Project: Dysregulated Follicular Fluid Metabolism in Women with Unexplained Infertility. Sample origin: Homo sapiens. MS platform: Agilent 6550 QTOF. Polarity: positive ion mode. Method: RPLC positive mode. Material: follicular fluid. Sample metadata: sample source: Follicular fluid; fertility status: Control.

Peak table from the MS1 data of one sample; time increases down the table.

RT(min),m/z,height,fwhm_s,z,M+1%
7.18,410.2850,2.6e3,32,-,-
7.18,558.2874,2.4e3,28,-,-
7.18,463.3407,1.8e3,16,-,-
7.18,513.2328,1.6e3,22,-,-
7.25,473.3189,1.2e4,44,-,-
7.25,153.0546,9.9e3,41,-,-
7.25,434.3424,8.4e3,32,-,-
7.25,137.0953,5.6e3,93,-,-
7.25,402.2252,5.0e3,77,-,-
7.25,631.2575,4.3e3,36,1,41
7.25,690.3102,2.2e3,25,-,-
7.25,299.1995,2.0e3,49,-,-
7.25,232.2049,1.6e3,13,-,-
7.29,268.2615,7.2e3,71,1,21
7.29,984.5254,3.3e3,35,1,63
7.29,213.1315,3.0e3,32,-,-
7.29,226.2150,1.7e3,16,-,-
7.29,148.9435,1.6e3,16,-,-
7.35,373.2712,1.5e4,29,1,30
7.35,431.2749,1.0e4,35,-,-
7.35,139.0387,7.4e3,41,-,-
7.35,696.4329,7.0e3,12,-,-
7.35,388.3022,6.3e3,49,1,31
7.35,357.2773,6.1e3,37,-,-
7.35,189.1625,5.8e3,116,-,-
7.35,269.2074,4.5e3,35,-,-
7.35,462.2935,3.3e3,35,-,-
7.35,383.2189,1.9e3,12,-,-
7.40,607.2604,8.4e3,48,1,62
7.40,310.2001,7.2e3,45,-,-
7.40,450.3210,6.7e3,29,1,36
7.40,281.1638,6.5e3,44,-,-
7.40,311.2303,5.3e3,81,-,-
7.40,336.3079,4.5e3,35,-,-
7.40,454.3467,2.7e3,33,-,-
7.40,733.4589,2.6e3,26,-,-
7.40,286.2694,2.0e3,20,-,-
7.40,285.2534,2.0e3,36,-,-
7.44,453.2950,1.2e4,68,-,-
7.44,470.3136,1.2e4,29,-,-
